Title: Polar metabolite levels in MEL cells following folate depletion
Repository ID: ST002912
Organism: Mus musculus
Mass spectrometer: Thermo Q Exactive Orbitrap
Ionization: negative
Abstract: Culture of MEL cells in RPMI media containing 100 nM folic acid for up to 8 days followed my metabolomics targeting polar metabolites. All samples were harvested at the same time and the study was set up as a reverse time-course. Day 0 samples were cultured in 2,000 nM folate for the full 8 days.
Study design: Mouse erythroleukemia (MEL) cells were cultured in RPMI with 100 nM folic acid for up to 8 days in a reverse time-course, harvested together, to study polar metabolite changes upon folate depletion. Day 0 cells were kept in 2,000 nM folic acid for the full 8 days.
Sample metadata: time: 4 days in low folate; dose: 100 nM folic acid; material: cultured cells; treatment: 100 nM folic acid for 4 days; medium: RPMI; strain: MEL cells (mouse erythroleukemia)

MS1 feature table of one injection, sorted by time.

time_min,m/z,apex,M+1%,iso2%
11.10,465.477,1.0e5,-,-
11.10,563.937,1.0e5,-,-
11.10,543.435,9.3e4,-,-
11.10,252.993,9.0e4,-,-
11.10,703.995,9.0e4,-,-
11.10,417.021,8.9e4,-,-
11.10,589.979,8.4e4,-,-
11.10,290.968,8.3e4,-,-
11.10,463.971,7.3e4,-,-
11.10,448.006,7.1e4,-,-
11.10,513.975,6.9e4,-,-
11.10,587.941,6.8e4,-,-
11.10,131.992,3.6e4,-,-
11.14,184.002,3.2e5,-,-
11.14,158.926,2.8e5,-,-
11.14,554.494,1.4e5,-,-
11.14,276.981,1.4e5,-,-
11.14,505.940,1.3e5,-,-
11.14,283.023,1.0e5,-,-
11.14,565.917,9.3e4,-,-
11.14,253.218,8.4e4,-,-
11.14,506.296,4.6e4,-,-
11.14,505.692,3.9e4,-,-
11.18,439.098,1.7e5,-,-
11.18,135.035,1.6e5,-,-
11.18,328.938,9.0e4,-,-
11.18,421.105,8.4e4,-,-
11.18,395.066,6.8e4,-,-
11.18,284.066,5.6e4,-,-
11.18,200.994,5.4e4,-,-
11.18,168.082,5.3e4,-,-
11.18,669.025,5.2e4,-,-
11.18,554.995,4.3e4,-,-
11.22,211.002,3.6e5,-,-
11.22,135.025,2.3e5,-,-
11.22,272.001,1.7e5,-,-
11.22,367.488,1.1e5,-,-
11.22,172.002,1.0e5,-,-
11.22,233.031,9.5e4,-,-
11.22,135.072,9.3e4,-,-
11.22,152.987,9.0e4,-,-
11.22,419.025,9.0e4,-,-
11.22,304.983,8.5e4,-,-
11.22,317.100,7.2e4,-,-
11.22,152.535,7.1e4,-,-
11.22,565.004,6.2e4,-,-
11.22,135.083,5.0e4,-,-
11.22,143.072,4.9e4,-,-
11.22,473.171,4.7e4,-,-
11.22,127.898,4.5e4,-,-
11.22,424.056,4.1e4,-,-
11.25,309.507,5.4e5,-,-
11.25,415.038,4.5e5,13,-
11.25,425.040,3.3e5,-,-
11.25,587.033,2.2e5,-,-
11.25,390.956,1.3e5,-,-
11.25,456.994,1.2e5,-,-
11.25,309.993,1.0e5,-,-
11.25,310.009,9.2e4,-,-
11.25,620.024,9.0e4,-,-
11.25,157.012,8.3e4,-,-
11.25,424.043,6.8e4,-,-
11.25,348.027,6.1e4,-,-
11.25,247.046,6.1e4,-,-
11.25,635.017,5.1e4,-,-
11.25,89.006,5.1e4,-,-
11.25,330.961,5.0e4,-,-
11.25,330.949,4.1e4,-,-
11.25,248.974,3.4e4,-,-
11.25,185.112,3.0e4,-,-
11.29,407.029,4.0e5,14,-
11.29,319.045,3.1e5,-,-
11.29,390.038,2.8e5,-,-
11.29,349.023,2.3e5,-,-
11.29,228.997,1.6e5,-,-
11.29,362.052,1.3e5,-,-
11.29,199.171,7.5e4,-,-
11.29,381.032,7.5e4,-,-
11.29,72.993,6.3e4,-,-
11.29,171.103,6.2e4,-,-
11.29,519.192,6.2e4,-,-
11.29,115.040,6.2e4,-,-
11.29,113.000,5.9e4,-,-
11.29,389.018,5.6e4,-,-
11.29,73.030,5.0e4,-,-
11.29,136.962,4.3e4,-,-
11.29,469.012,3.9e4,-,-
11.29,91.040,3.7e4,-,-
11.29,220.179,3.4e4,-,-
11.29,141.020,2.8e4,-,-
11.29,326.189,2.8e4,-,-
11.33,388.967,2.1e5,-,-
11.33,318.061,1.9e5,-,-
11.33,406.033,1.1e5,-,-
11.33,262.964,1.0e5,-,-
11.33,171.140,9.2e4,-,-
11.33,394.013,8.4e4,-,-
11.33,115.077,7.3e4,-,-
11.33,332.063,7.1e4,-,-
11.33,387.971,6.1e4,-,-
